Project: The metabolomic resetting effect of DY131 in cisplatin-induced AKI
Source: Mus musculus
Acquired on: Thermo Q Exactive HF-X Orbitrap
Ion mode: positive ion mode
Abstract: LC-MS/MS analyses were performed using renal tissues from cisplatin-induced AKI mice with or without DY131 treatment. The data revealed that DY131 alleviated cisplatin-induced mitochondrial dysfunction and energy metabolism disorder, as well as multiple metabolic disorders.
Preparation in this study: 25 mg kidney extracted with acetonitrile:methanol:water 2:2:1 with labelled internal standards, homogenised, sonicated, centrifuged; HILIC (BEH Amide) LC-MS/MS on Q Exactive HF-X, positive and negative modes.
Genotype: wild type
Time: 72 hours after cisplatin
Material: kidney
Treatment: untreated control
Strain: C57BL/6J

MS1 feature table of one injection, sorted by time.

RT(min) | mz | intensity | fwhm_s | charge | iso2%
3.88 | 255.1 | 3.3e4 | 7 | - | -
3.88 | 213.2 | 3.1e4 | 7 | - | -
3.88 | 210.1 | 2.5e4 | 4 | - | -
3.88 | 190.1 | 1.7e4 | 6 | - | -
3.89 | 106.1 | 3.5e4 | 4 | - | -
3.89 | 135.1 | 3.2e4 | 4 | - | -
3.91 | 782.6 | 2.0e5 | 7 | - | -
3.91 | 758.6 | 1.4e5 | 6 | - | -
3.91 | 159.1 | 1.3e5 | 14 | - | -
3.91 | 760.6 | 1.3e5 | 3 | - | -
3.94 | 116.1 | 2.6e5 | 5 | - | -
3.94 | 170.1 | 2.3e5 | 5 | - | -
3.95 | 160.1 | 2.0e5 | 6 | - | -
3.95 | 94.0 | 1.9e5 | 5 | - | -
3.97 | 308.0 | 2.3e5 | 12 | - | -
3.97 | 422.1 | 1.3e5 | 6 | - | -
3.97 | 125.1 | 1.3e5 | 50 | - | -
3.97 | 690.2 | 9.6e4 | 8 | - | -
3.98 | 556.1 | 2.6e5 | 7 | - | -
3.98 | 807.6 | 2.5e5 | 11 | - | -
3.98 | 268.1 | 1.6e5 | 24 | - | -
3.98 | 379.1 | 1.4e5 | 6 | - | -
4.00 | 332.1 | 3.4e5 | 13 | - | -
4.00 | 84.1 | 3.2e5 | 19 | - | -
4.00 | 83.1 | 2.5e5 | 17 | - | -
4.00 | 95.1 | 7.3e4 | 29 | - | -
4.01 | 214.1 | 2.7e5 | 20 | - | -
4.01 | 734.6 | 5.8e4 | 6 | - | -
4.03 | 102.1 | 3.1e5 | 48 | - | -
4.03 | 288.2 | 8.2e4 | 17 | - | -
4.03 | 758.6 | 8.1e4 | 7 | - | -
4.03 | 252.1 | 7.0e4 | 6 | - | -
4.03 | 808.6 | 6.5e4 | 6 | - | -
4.03 | 213.1 | 6.2e4 | 4 | - | -
4.03 | 810.6 | 5.5e4 | 6 | - | -
4.03 | 784.5 | 4.7e4 | 12 | - | -
4.03 | 164.1 | 4.2e4 | 43 | - | -
4.04 | 101.1 | 2.1e5 | 62 | - | -
4.04 | 160.1 | 2.0e5 | 4 | - | -
4.04 | 124.1 | 9.1e4 | 46 | - | -
4.06 | 108.1 | 1.1e5 | 14 | - | -
4.06 | 309.0 | 9.9e4 | 6 | - | -
4.06 | 162.1 | 7.3e4 | 16 | - | -
4.06 | 194.1 | 7.0e4 | 42 | - | -
4.06 | 225.2 | 5.7e4 | 8 | - | -
4.06 | 211.1 | 5.4e4 | 29 | - | -
4.06 | 276.1 | 5.2e4 | 9 | - | -
4.06 | 212.2 | 4.2e4 | 45 | - | -
4.06 | 243.2 | 3.0e4 | 10 | - | -
4.06 | 218.1 | 2.6e4 | 9 | - | -
4.07 | 140.1 | 8.7e4 | 26 | - | -
4.07 | 121.1 | 7.7e4 | 4 | - | -
4.07 | 836.5 | 3.2e4 | 11 | - | -
4.09 | 300.2 | 3.5e4 | 8 | - | -
4.09 | 227.2 | 2.9e4 | 17 | - | -
4.10 | 234.2 | 3.3e4 | 7 | - | -
4.10 | 230.1 | 1.5e4 | 6 | - | -
4.12 | 237.2 | 5.5e4 | 24 | - | -
4.13 | 200.1 | 2.4e5 | 7 | - | -
4.13 | 261.1 | 1.2e5 | 6 | - | -
4.13 | 198.1 | 8.8e4 | 6 | - | -
4.13 | 187.1 | 5.3e4 | 9 | - | -
4.13 | 191.0 | 3.7e4 | 14 | - | -
4.15 | 160.1 | 9.0e4 | 4 | - | -
4.15 | 252.2 | 7.2e4 | 9 | - | -
4.17 | 185.0 | 4.5e4 | 25 | - | -
4.17 | 133.1 | 4.0e4 | 20 | - | -
4.17 | 189.1 | 2.5e4 | 16 | - | -
4.17 | 322.2 | 2.0e4 | 7 | - | -
4.17 | 219.1 | 1.9e4 | 8 | - | -
4.18 | 806.6 | 1.9e5 | 6 | - | -
4.18 | 237.1 | 4.8e4 | 9 | - | -
4.18 | 242.1 | 3.8e4 | 22 | - | -
4.18 | 419.3 | 1.9e4 | 11 | - | -
4.20 | 104.1 | 3.5e5 | 34 | - | -
4.20 | 220.1 | 2.8e5 | 4 | - | -
4.20 | 203.1 | 1.3e5 | 6 | - | -
4.20 | 263.1 | 1.2e5 | 4 | - | -
4.20 | 221.1 | 1.0e5 | 15 | - | -
4.20 | 118.1 | 9.4e4 | 15 | - | -
4.20 | 215.1 | 8.8e4 | 4 | - | -
4.20 | 193.1 | 8.2e4 | 14 | - | -
4.20 | 325.1 | 7.6e4 | 3 | - | -
4.20 | 442.1 | 7.0e4 | 4 | - | -
4.20 | 180.1 | 6.5e4 | 15 | - | -
4.20 | 135.0 | 6.2e4 | 8 | - | -
4.20 | 287.1 | 6.1e4 | 7 | - | -
4.20 | 157.1 | 5.0e4 | 19 | - | -
4.20 | 187.1 | 4.8e4 | 11 | - | -
4.20 | 599.5 | 3.6e4 | 4 | - | -
4.20 | 251.1 | 3.0e4 | 18 | - | -
4.20 | 192.1 | 2.6e4 | 8 | - | -
4.20 | 233.1 | 2.3e4 | 10 | - | -
4.20 | 536.2 | 2.0e4 | 20 | - | -
4.20 | 337.1 | 1.9e4 | 21 | - | -
4.21 | 142.1 | 2.5e5 | 31 | - | -
4.21 | 131.1 | 2.1e5 | 4 | - | -
4.21 | 160.1 | 1.5e5 | 5 | - | -
4.21 | 176.1 | 1.0e5 | 15 | - | -
4.21 | 328.2 | 4.1e4 | 9 | - | -
4.21 | 235.1 | 3.8e4 | 7 | - | -
4.21 | 925.5 | 3.2e4 | 5 | - | -
4.21 | 205.1 | 2.2e4 | 23 | - | -
4.21 | 275.1 | 1.9e4 | 9 | - | -
4.21 | 323.2 | 1.7e4 | 5 | - | -
4.23 | 257.1 | 3.4e5 | 7 | - | -
4.23 | 273.0 | 2.6e5 | 7 | - | -
4.23 | 139.0 | 9.4e4 | 22 | - | -
4.23 | 248.1 | 3.3e4 | 13 | - | -
4.23 | 253.1 | 2.3e4 | 16 | - | -
4.23 | 312.1 | 2.3e4 | 11 | - | -
4.23 | 91.1 | 2.2e4 | 7 | - | -
4.24 | 271.1 | 2.1e5 | 13 | - | -
4.24 | 175.0 | 1.2e5 | 14 | - | -
4.24 | 255.1 | 4.1e4 | 10 | - | -
4.24 | 294.1 | 2.9e4 | 18 | - | -
4.26 | 83.1 | 1.9e5 | 21 | - | -
4.26 | 108.1 | 1.0e5 | 21 | - | -
4.26 | 280.0 | 7.1e4 | 4 | - | -
4.26 | 197.1 | 2.3e4 | 10 | - | -
4.27 | 88.0 | 1.9e5 | 12 | - | -
4.27 | 143.1 | 8.2e4 | 21 | - | -
4.27 | 122.5 | 2.8e4 | 7 | - | -
4.27 | 342.2 | 1.6e4 | 7 | - | -
4.29 | 162.1 | 6.8e4 | 16 | - | -
4.29 | 330.2 | 5.6e4 | 4 | - | -
4.29 | 231.1 | 1.5e4 | 7 | - | -
4.31 | 230.1 | 4.5e4 | 8 | - | -
4.31 | 229.1 | 3.6e4 | 12 | - | -
4.31 | 326.2 | 2.0e4 | 7 | - | -
4.32 | 150.1 | 3.3e5 | 5 | - | -
4.34 | 570.3 | 2.0e5 | 5 | 1 | 17
4.34 | 256.1 | 1.4e5 | 12 | - | -
4.34 | 184.1 | 1.4e5 | 21 | - | -
4.34 | 259.1 | 6.2e4 | 7 | - | -
4.34 | 201.0 | 5.1e4 | 15 | - | -
4.35 | 282.0 | 7.5e4 | 6 | - | -
4.35 | 234.0 | 7.5e4 | 6 | - | -
4.35 | 479.3 | 4.8e4 | 5 | - | -
4.35 | 309.2 | 4.8e4 | 12 | - | -
4.35 | 82.1 | 3.6e4 | 14 | - | -
4.35 | 207.1 | 3.1e4 | 22 | - | -
4.35 | 135.6 | 2.4e4 | 5 | - | -
4.38 | 385.3 | 3.5e5 | 6 | - | -
4.38 | 174.1 | 2.7e5 | 5 | - | -
4.38 | 374.3 | 1.4e5 | 5 | - | -
4.38 | 303.1 | 1.2e5 | 8 | - | -
4.38 | 288.0 | 1.1e5 | 4 | - | -
4.38 | 279.2 | 5.9e4 | 8 | - | -
4.40 | 645.3 | 1.0e5 | 6 | 1 | -
4.40 | 188.1 | 8.7e4 | 5 | - | -
4.40 | 154.1 | 6.9e4 | 11 | - | -
4.40 | 343.1 | 4.1e4 | 6 | - | -
4.40 | 335.2 | 4.0e4 | 9 | - | -
4.40 | 91.1 | 3.5e4 | 8 | - | -
4.40 | 659.3 | 2.9e4 | 5 | - | -
4.40 | 239.1 | 1.6e4 | 19 | - | -
4.41 | 86.1 | 2.7e5 | 6 | - | -
4.41 | 202.1 | 2.7e5 | 20 | 1 | -
4.41 | 621.3 | 2.5e5 | 5 | 1 | 25
4.41 | 258.1 | 2.3e5 | 5 | - | -
4.41 | 806.6 | 2.0e5 | 5 | 1 | -
4.41 | 792.6 | 1.3e5 | 3 | - | -
4.41 | 488.2 | 1.2e5 | 5 | - | -
4.41 | 97.1 | 1.1e5 | 40 | - | -
4.41 | 313.2 | 1.0e5 | 9 | - | -
4.41 | 638.3 | 1.0e5 | 5 | - | -
4.41 | 603.3 | 9.6e4 | 5 | 1 | -
4.41 | 643.3 | 7.8e4 | 5 | 1 | -
4.41 | 185.1 | 7.8e4 | 10 | - | -
4.41 | 782.6 | 7.4e4 | 3 | - | -
4.41 | 109.1 | 5.3e4 | 13 | - | -
4.43 | 196.0 | 2.9e5 | 41 | 1 | -
4.43 | 151.1 | 1.2e5 | 7 | - | -
4.43 | 117.1 | 6.8e4 | 12 | - | -
4.43 | 250.2 | 5.2e4 | 20 | - | -
4.43 | 217.1 | 3.7e4 | 5 | - | -
4.43 | 270.1 | 3.1e4 | 7 | - | -
4.45 | 223.1 | 3.4e5 | 24 | - | -
4.45 | 88.1 | 2.9e5 | 6 | - | -
4.45 | 85.1 | 2.4e5 | 13 | - | -
4.45 | 173.1 | 7.2e4 | 7 | - | -
4.45 | 278.1 | 6.2e4 | 16 | - | -
4.45 | 300.1 | 2.2e4 | 6 | - | -
4.46 | 229.2 | 1.0e5 | 16 | - | -
4.46 | 548.3 | 7.1e4 | 7 | - | -
4.46 | 176.1 | 3.2e4 | 7 | - | -
4.48 | 110.1 | 1.2e5 | 26 | - | -
4.48 | 234.0 | 1.1e5 | 9 | - | -
4.48 | 337.3 | 1.1e5 | 5 | - | -
4.48 | 262.0 | 3.7e4 | 4 | - | -
4.49 | 266.1 | 3.5e5 | 4 | 1 | -
4.49 | 190.1 | 1.1e5 | 5 | - | -
4.49 | 161.0 | 7.7e4 | 31 | - | -
4.49 | 252.2 | 7.7e4 | 6 | - | -
4.49 | 524.3 | 4.7e4 | 5 | - | -
4.49 | 240.1 | 4.0e4 | 12 | - | -
4.49 | 676.3 | 1.7e4 | 6 | - | -
4.51 | 94.1 | 3.4e5 | 5 | - | -
4.51 | 142.1 | 1.1e5 | 18 | - | -
